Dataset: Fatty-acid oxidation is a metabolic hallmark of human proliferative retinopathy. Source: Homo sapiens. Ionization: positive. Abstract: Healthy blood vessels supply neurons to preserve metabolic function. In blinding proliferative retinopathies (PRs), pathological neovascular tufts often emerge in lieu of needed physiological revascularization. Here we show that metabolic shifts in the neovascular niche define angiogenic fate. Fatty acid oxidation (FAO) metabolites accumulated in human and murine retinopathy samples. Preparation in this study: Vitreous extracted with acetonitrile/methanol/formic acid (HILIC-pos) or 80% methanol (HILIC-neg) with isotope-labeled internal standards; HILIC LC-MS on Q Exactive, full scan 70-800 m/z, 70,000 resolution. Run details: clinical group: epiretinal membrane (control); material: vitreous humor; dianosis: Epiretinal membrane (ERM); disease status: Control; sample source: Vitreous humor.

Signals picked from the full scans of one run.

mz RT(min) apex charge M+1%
156.138 1.76 2.8e5 - -
303.232 1.76 1.9e5 - -
285.221 1.76 1.9e5 - -
329.211 1.76 1.8e5 - -
518.259 1.76 1.6e5 - -
562.322 1.76 1.5e5 - -
314.269 1.76 1.5e5 - -
265.253 1.76 1.4e5 - -
297.058 1.76 1.4e5 - -
211.206 1.76 1.1e5 - -
283.206 1.76 1.1e5 - -
393.300 1.76 1.0e5 - -
207.211 1.76 9.5e4 - -
442.171 1.77 1.2e6 1 23
281.102 1.77 6.8e5 1 12
578.260 1.77 6.4e5 1 30
446.238 1.77 5.4e5 1 26
287.237 1.77 5.2e5 1 28
273.185 1.77 4.3e5 - -
255.232 1.77 3.2e5 - -
425.144 1.77 2.7e5 - -
307.263 1.77 2.6e5 - -
271.227 1.77 2.5e5 - -
305.248 1.77 2.5e5 - -
309.242 1.77 2.3e5 - -
307.227 1.77 2.2e5 - -
284.222 1.77 1.5e5 - -
367.284 1.77 1.4e5 - -
251.237 1.77 1.4e5 - -
353.269 1.77 1.4e5 - -
225.221 1.77 1.3e5 - -
259.206 1.77 1.2e5 - -
365.305 1.77 1.2e5 - -
125.132 1.77 1.2e5 - -
193.195 1.77 1.1e5 - -
363.289 1.77 9.3e4 - -
114.961 1.77 9.0e4 - -
269.248 1.78 1.3e6 1 18
279.232 1.78 5.0e5 - -
355.284 1.78 3.4e5 - -
